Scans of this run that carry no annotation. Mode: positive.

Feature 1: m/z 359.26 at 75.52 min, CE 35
350.152	29
342.048	8
341.230	100
339.661	3
319.143	6
269.262	7
257.074	6
249.216	6
244.936	8
159.042	6
132.897	5

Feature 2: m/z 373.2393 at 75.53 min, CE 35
357.284	7
355.292	100
337.313	12
332.309	6
327.709	4
326.948	7
324.258	3
281.346	9
279.185	31
269.262	6
259.964	4
243.106	4
241.013	9
211.199	6
203.819	3
200.051	6
138.818	5
119.040	6

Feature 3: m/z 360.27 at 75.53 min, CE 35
342.302	100
329.141	32
325.177	19
317.179	13
311.001	19
309.373	21
307.232	22
293.275	14
275.003	17
271.260	16
265.905	19
221.109	17
211.139	54
191.163	25
183.012	45
172.908	13
163.133	43
135.008	12

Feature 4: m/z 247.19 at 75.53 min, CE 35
229.207	100
217.231	7
211.102	7
172.926	1
132.992	2
115.112	2
84.902	6

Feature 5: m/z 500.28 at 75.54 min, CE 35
483.204	6
482.343	100
469.286	3
464.218	16
458.862	26
455.330	6
454.070	16
439.462	9
425.378	10
414.445	4
359.428	23
301.310	7
296.365	11
285.246	6
270.837	4
248.054	4
191.082	12
163.208	6

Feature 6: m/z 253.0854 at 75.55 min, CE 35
238.133	9
235.212	41
225.205	16
217.130	14
211.181	5
197.207	6
194.903	5
189.117	7
183.191	3
182.203	4
178.007	5
175.225	3
169.191	3
167.160	2
155.040	6
152.145	4
151.093	100
128.950	9

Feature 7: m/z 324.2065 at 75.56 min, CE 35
268.174	100
212.122	3

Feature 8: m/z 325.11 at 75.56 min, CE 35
308.318	5
307.191	34
288.774	34
269.246	100
268.216	72
261.193	2
247.281	3
241.287	5
237.121	2
234.846	3
220.029	2
195.050	2
183.069	2
171.012	4
168.177	3
154.887	3
126.908	3
108.886	2

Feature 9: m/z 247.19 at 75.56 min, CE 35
238.126	1
230.057	1
229.188	100
201.789	2
176.846	2
151.139	1
147.083	1
115.039	2

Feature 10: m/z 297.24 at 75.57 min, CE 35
281.263	2
279.264	100
261.284	9
256.185	3
243.305	2
239.121	12
237.073	7
223.260	2
220.936	4
215.007	2
201.164	2
197.158	5
195.004	2
183.087	2
152.923	2
134.973	3
123.154	2
95.076	3

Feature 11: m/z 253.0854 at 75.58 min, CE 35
239.170	3
237.916	14
235.263	20
225.094	22
217.184	11
212.148	2
211.130	2
206.986	12
186.225	3
184.221	3
181.188	3
174.967	2
167.130	20
150.914	100
141.129	6
135.173	2
110.860	6
103.101	5

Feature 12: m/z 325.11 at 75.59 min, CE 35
313.150	3
307.222	22
288.766	22
283.236	1
281.183	2
279.047	1
270.959	7
269.177	96
268.147	100
267.039	3
265.291	2
253.107	2
249.188	1
213.017	2
212.257	4
207.170	1
144.968	4
136.959	1

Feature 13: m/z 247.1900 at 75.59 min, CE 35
229.194	100
188.940	1
177.040	2
172.996	2
114.925	2

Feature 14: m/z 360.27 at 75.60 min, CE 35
343.061	57
342.318	100
329.175	22
324.988	50
310.995	29
293.260	16
275.262	76
257.241	15
253.153	27
239.127	17
230.198	15
222.912	40
203.021	18
199.002	17
172.210	15
161.200	30
147.122	24
146.120	18

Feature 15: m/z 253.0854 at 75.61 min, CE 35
237.971	39
235.078	38
225.166	25
217.150	15
197.223	3
195.008	5
189.168	8
185.006	11
183.151	5
174.851	7
169.975	3
168.811	4
166.997	8
154.069	7
151.084	100
135.082	3
131.093	5
128.827	5

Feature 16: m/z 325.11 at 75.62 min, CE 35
307.226	24
288.991	31
283.214	4
279.178	3
270.901	2
269.238	88
268.164	100
265.018	3
253.180	2
247.069	3
225.095	3
222.896	2
213.141	3
212.184	9
211.093	2
164.847	1
162.984	3
144.931	2

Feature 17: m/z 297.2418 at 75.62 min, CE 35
287.959	1
279.153	100
276.771	2
269.244	2
261.298	2
256.031	3
241.093	1
238.952	12
225.146	1
221.021	2
213.206	3
211.235	4
208.062	2
203.100	2
199.010	1
138.865	2
109.100	2

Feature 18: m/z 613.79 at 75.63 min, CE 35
604.694	44
596.696	36
577.407	100
532.494	10
515.001	17
497.341	8
432.884	54
361.354	17
355.846	22
330.120	22
228.940	19
182.861	6

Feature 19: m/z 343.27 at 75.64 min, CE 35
325.280	100
307.171	2

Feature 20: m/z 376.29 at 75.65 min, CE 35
359.036	47
358.345	22
341.153	100
335.184	7
330.130	7
327.273	5
326.354	4
323.318	3
313.014	15
287.302	7
248.068	11
242.980	7
204.052	4
194.987	8
177.077	5
133.075	5
119.052	10
108.940	4

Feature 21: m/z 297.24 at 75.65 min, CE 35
288.002	3
281.212	3
279.250	100
277.239	3
269.308	5
253.227	3
251.190	2
239.271	3
221.159	3
211.140	2
208.994	2
205.147	2
195.190	2
180.838	2
173.017	2
154.992	2
143.068	2
131.058	3

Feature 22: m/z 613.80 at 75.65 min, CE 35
575.045	13
530.244	62
509.559	16
501.373	51
483.346	12
453.336	31
393.145	100
361.386	13
321.183	28

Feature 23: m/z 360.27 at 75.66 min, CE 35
341.885	57
324.903	28
324.084	42
310.981	100
310.021	26
307.209	35
293.243	23
289.177	18
266.059	16
251.221	21
223.116	31
217.172	20
215.196	13
214.231	13
176.961	20
175.050	12
173.221	19
164.991	25

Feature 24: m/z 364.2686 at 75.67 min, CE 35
347.163	62
346.284	100
319.932	14
318.894	7
305.163	37
294.757	7
279.294	10
275.214	9
271.210	20
195.246	13
185.121	6
169.079	6
167.072	6
153.158	11
134.849	7
132.949	9
121.109	8
106.901	8

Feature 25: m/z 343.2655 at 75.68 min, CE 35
328.812	1
325.298	100
307.336	2

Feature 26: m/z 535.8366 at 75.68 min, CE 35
521.035	100
518.387	48
501.525	26
500.108	16
499.210	33
401.297	69
377.819	35
364.830	51
334.089	29
303.218	51
256.248	13

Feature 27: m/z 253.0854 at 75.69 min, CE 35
253.084	100
238.198	10
236.122	17
235.118	19
217.228	8
212.887	2
209.094	6
208.253	5
198.242	7
196.965	1
191.214	5
178.113	2
176.190	2
165.085	2
152.115	10
151.037	34
130.069	4
119.000	2

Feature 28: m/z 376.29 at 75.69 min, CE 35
359.399	47
358.434	100
348.354	11
341.364	55
334.924	9
313.241	17
263.182	53
243.052	24
213.186	32
169.159	11

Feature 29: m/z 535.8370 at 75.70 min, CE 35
521.237	58
518.599	25
517.411	100
512.712	7
499.768	22
497.282	49
481.153	25
477.417	15
473.224	28
439.908	13
372.035	14
359.416	20

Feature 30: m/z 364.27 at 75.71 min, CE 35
347.350	47
345.935	100
328.366	11
323.042	14
319.795	42
317.328	9
305.136	65
295.241	9
223.004	8
219.140	7
208.922	8
203.039	8
195.123	9
187.975	7
155.046	7
149.077	13
140.838	13
125.078	9

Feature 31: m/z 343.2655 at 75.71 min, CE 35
325.354	100
307.229	2
294.260	1

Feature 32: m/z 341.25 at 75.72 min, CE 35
323.295	100
305.059	9
299.891	8
278.894	3
271.201	3
266.815	10
247.111	5
226.136	4
223.128	4
217.250	5
211.015	5
187.115	6
175.176	3
161.140	2
135.166	3
132.950	3
130.935	3
121.072	2

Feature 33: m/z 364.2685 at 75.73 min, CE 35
347.399	68
346.758	34
346.117	100
328.967	8
328.324	20
323.046	19
305.091	48
300.727	17
295.333	12
293.184	6
266.876	11
237.215	16
217.166	9
201.969	17
175.006	10
113.064	10
107.107	23
105.066	10

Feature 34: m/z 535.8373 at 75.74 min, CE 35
517.191	100
494.573	59
484.296	64
423.937	57
351.300	77
183.182	38

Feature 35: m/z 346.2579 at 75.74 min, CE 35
329.271	12
328.244	100
310.702	16
310.084	10
303.279	12
300.099	17
298.306	47
297.142	22
293.140	41
288.954	9
282.145	9
275.194	37
253.131	10
249.087	12
241.166	10
235.241	20
226.095	19
192.152	8

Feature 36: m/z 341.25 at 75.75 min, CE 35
323.298	100
310.778	2
305.156	2
300.169	19
299.309	4
296.324	3
270.152	3
266.862	16
257.085	2
247.262	3
229.267	2
226.034	12
196.991	2
175.064	3
173.077	2
165.175	2
149.052	3
142.992	3

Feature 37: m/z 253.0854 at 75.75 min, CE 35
239.199	7
236.130	60
230.897	26
226.224	20
218.116	19
217.256	17
213.068	25
210.086	17
200.179	74
194.097	16
191.180	8
187.040	10
178.058	9
167.056	8
152.087	67
150.991	100
147.044	15
109.147	21

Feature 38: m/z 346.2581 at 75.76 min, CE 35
329.072	10
328.260	100
315.109	17
311.000	19
310.094	9
300.128	18
298.238	40
297.201	12
293.343	48
279.230	11
275.283	32
253.261	17
251.197	7
241.263	8
235.197	10
223.053	11
219.259	9
147.108	8

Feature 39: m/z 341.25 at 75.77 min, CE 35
323.279	100
305.251	4
300.010	9
299.158	2
296.334	2
279.065	1
266.885	10
247.272	6
245.238	1
231.220	3
225.918	5
175.054	1
173.118	2
163.001	2
156.923	2
135.092	2
123.152	2
109.147	2

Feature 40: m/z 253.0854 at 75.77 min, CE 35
238.179	7
235.141	8
225.013	18
217.835	18
211.964	9
208.218	7
207.005	11
198.249	6
197.069	19
192.988	6
189.085	6
185.050	6
176.972	11
154.943	14
151.919	25
150.981	100
135.125	5
129.061	6

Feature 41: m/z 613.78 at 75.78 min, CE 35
595.734	61
578.932	100
356.461	23
291.518	36
226.211	43

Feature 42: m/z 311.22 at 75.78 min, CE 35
294.138	2
293.231	100
275.139	19
267.107	2
265.331	2
257.171	1
253.273	3
251.085	2
247.188	1
211.243	3
197.147	2
195.149	3
179.097	2
156.910	3
143.058	1
141.162	1

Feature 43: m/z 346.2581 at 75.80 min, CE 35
329.111	38
328.161	81
311.109	88
298.316	100
293.332	65
284.219	6
283.210	8
279.270	14
275.030	46
249.236	61
243.978	7
235.117	19
225.044	6
219.214	7
199.101	25
177.175	79
123.112	11
113.085	9

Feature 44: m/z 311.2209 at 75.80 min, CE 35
293.784	5
293.158	100
283.190	2
275.174	12
270.234	6
269.128	6
265.209	3
257.292	1
247.273	1
235.132	4
229.135	2
225.204	5
195.023	4
184.841	2
182.997	2
163.062	2
155.033	3
130.931	2

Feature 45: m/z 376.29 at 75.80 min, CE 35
367.452	15
359.025	61
358.326	37
345.201	6
340.961	100
327.298	15
326.379	14
323.113	10
315.925	14
302.272	8
297.081	13
267.264	8
233.160	6
207.233	32
201.821	11
197.030	4
185.119	4
106.959	22

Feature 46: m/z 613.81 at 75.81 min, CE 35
596.643	100
568.037	66
565.945	36
563.329	15
533.624	71
509.092	45
433.259	22
263.183	29

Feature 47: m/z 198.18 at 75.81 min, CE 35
179.894	25
163.209	27
156.999	26
134.953	17
128.030	82
123.916	23
120.909	71
114.136	73
110.988	31
106.949	69
100.046	45
99.110	16
97.028	100
94.952	30
92.946	31
85.967	38
83.008	77
80.943	31

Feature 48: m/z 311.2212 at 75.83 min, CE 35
302.000	2
293.208	100
291.035	2
275.157	7
265.033	2
253.119	2
251.203	2
247.273	3
238.965	2
226.205	2
225.052	5
210.994	2
188.006	2
185.209	4
166.994	2
143.103	3
127.033	2
108.915	2

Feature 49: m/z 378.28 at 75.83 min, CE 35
368.956	32
361.085	27
360.188	100
343.040	29
342.322	27
336.946	15
334.128	27
332.038	9
324.974	19
289.062	12
246.045	10
239.044	13
216.803	16
201.207	15
197.213	11
165.044	16
151.018	37
135.092	12

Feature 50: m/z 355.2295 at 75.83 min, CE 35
346.289	5
337.859	2
337.244	100
333.224	5
331.753	3
316.126	3
313.851	16
311.348	1
310.007	2
284.006	4
281.176	2
255.150	4
243.283	3
227.178	2
225.081	4
219.150	2
207.254	3
159.168	1

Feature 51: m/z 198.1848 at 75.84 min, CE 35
181.130	8
180.141	7
160.976	23
156.800	100
142.094	7
136.937	13
134.913	10
127.999	66
125.090	11
114.078	39
109.121	19
107.135	34
99.917	24
95.094	34
86.059	9
82.923	12
80.963	18
66.896	42

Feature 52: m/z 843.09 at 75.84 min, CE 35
820.556	60
811.037	93
771.406	70
659.253	100
543.143	26
495.101	53

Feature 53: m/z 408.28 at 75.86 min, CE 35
391.171	59
390.182	100
373.434	10
364.110	13
359.244	12
354.990	41
349.938	6
341.396	29
337.269	6
323.151	12
319.005	43
274.985	10
266.315	7
265.197	50
239.043	10
213.159	9
201.183	8
149.117	9

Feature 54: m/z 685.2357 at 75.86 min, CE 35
667.638	67
638.701	14
587.826	11
542.621	100
496.697	22
479.279	23
459.266	19
450.384	23

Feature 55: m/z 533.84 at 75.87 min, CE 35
515.124	100
493.325	18
485.206	43
442.895	10
424.193	11
420.188	29
362.211	29
349.321	26
313.196	9
211.225	35

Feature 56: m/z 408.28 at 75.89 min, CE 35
392.343	9
391.670	5
390.416	100
377.287	4
376.406	17
372.746	21
359.118	16
356.323	15
355.189	38
299.689	5
265.216	3
256.779	4
241.143	15
236.265	6
227.003	5
177.113	5
134.949	12
132.959	8

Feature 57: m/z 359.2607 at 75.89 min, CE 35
342.036	3
341.234	100
331.070	4
323.148	3
317.370	2
312.673	1
310.155	4
298.776	2
294.913	1
286.190	2
285.283	2
275.242	3
265.300	10
262.065	2
251.263	14
205.040	2
186.984	2
107.029	1

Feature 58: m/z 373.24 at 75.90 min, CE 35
355.255	100
342.001	5
337.262	4
327.108	6
313.121	5
310.064	7
296.361	3
291.263	4
282.744	5
263.197	3
229.237	13
213.149	5
200.985	4
197.006	4
189.140	4
175.077	6
166.884	4
116.954	3

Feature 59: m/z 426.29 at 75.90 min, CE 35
418.120	22
409.127	20
408.200	100
384.918	34
382.656	5
377.221	6
366.880	14
363.050	15
345.886	12
336.288	13
326.188	24
290.824	4
281.332	7
263.729	15
236.815	4
152.982	15
134.939	7
122.978	8

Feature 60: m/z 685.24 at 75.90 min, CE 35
670.252	100
666.734	27
648.366	12
628.218	44
625.523	10
621.828	73
599.726	12
573.021	26
505.477	11
495.371	19
239.272	10

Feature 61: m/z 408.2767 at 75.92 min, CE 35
391.161	53
390.429	100
372.704	68
367.092	17
361.949	46
359.394	18
355.080	86
351.191	10
345.346	21
341.097	61
318.825	88
308.197	13
298.053	21
286.271	17
280.818	35
265.004	39
257.232	14
204.830	13

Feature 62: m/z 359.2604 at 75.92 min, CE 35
341.174	100
328.030	1
323.141	5
272.977	4
271.179	1
269.089	2
265.316	3
251.219	11
247.164	5
171.123	2
162.972	3
149.030	3
125.158	2
109.119	2

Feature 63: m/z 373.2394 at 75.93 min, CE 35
364.088	4
356.232	12
355.318	100
345.407	5
339.418	8
337.166	11
327.235	7
311.301	4
301.179	6
281.075	19
279.308	22
271.138	12
269.180	9
265.291	6
255.217	6
253.235	6
214.882	6
184.992	5

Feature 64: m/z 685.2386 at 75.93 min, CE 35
667.526	74
666.739	52
642.141	100
631.614	50
620.546	31
616.360	54
539.557	23
475.131	43
471.409	63
454.934	15
398.080	33
351.347	16
325.982	58
289.361	54
273.137	34

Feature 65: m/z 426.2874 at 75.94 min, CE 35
408.981	29
408.162	100
396.411	8
395.329	18
393.900	12
391.068	23
382.142	18
380.249	10
376.433	12
374.975	14
366.350	14
364.141	11
348.979	25
326.146	22
282.211	13
243.779	16
239.241	9
158.911	15

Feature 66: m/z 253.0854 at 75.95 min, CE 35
240.991	7
238.085	19
235.091	45
225.014	24
217.094	13
196.967	26
195.222	5
185.048	9
179.069	5
177.109	4
164.878	5
151.921	15
151.042	100
146.994	4
128.925	6
123.064	6
120.976	6
105.064	3

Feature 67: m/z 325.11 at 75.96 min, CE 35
307.179	17
289.109	20
288.360	6
281.284	2
279.294	1
270.855	2
269.230	63
268.169	100
261.031	1
181.079	1
162.883	4
144.880	2

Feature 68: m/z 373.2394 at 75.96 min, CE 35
364.888	15
355.277	100
337.030	6
330.904	4
326.834	4
314.028	4
306.252	3
282.987	7
279.251	15
270.972	3
263.110	4
257.284	4
231.034	4
230.209	3
211.154	4
185.065	6
183.217	3
163.071	4

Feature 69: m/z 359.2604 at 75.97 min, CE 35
342.104	5
341.158	100
339.345	2
327.029	2
323.309	7
315.204	6
313.760	2
312.151	1
310.256	3
283.937	1
265.217	8
251.125	22
215.166	4
191.198	1
165.100	1
150.922	1
135.102	2
132.915	2

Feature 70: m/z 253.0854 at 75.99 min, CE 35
238.010	17
235.196	26
226.271	10
225.182	24
223.130	4
217.229	9
211.238	9
196.960	9
193.195	5
182.135	6
179.134	8
171.969	3
171.046	4
169.107	11
167.210	9
151.941	8
151.002	100
128.933	3

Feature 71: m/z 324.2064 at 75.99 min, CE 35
268.137	100
211.957	2

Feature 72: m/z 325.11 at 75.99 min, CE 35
315.936	3
307.229	20
295.224	2
288.841	28
281.248	3
270.985	5
269.286	83
268.201	100
264.973	2
258.827	4
255.275	2
253.095	3
246.783	3
223.211	3
212.171	4
184.167	2
145.105	2
103.084	1

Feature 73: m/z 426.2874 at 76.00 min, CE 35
409.185	26
407.792	31
391.248	43
377.181	69
368.146	54
356.225	27
347.276	54
339.736	51
337.142	100
336.338	67
315.344	29
307.280	38
288.776	68
287.908	87
262.193	36
254.129	50
194.143	13
183.234	47

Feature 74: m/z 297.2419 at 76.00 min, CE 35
281.005	3
280.158	2
279.136	100
269.101	2
261.156	6
255.171	4
251.028	4
241.146	2
239.088	15
224.956	2
221.096	5
203.116	2
197.224	8
183.061	3
170.990	2
169.091	6
141.042	2
123.147	2

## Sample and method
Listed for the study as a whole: food metagenome, blank sample
Instrument: LTQ-FT (Thermo Fisher Scientific)
Sample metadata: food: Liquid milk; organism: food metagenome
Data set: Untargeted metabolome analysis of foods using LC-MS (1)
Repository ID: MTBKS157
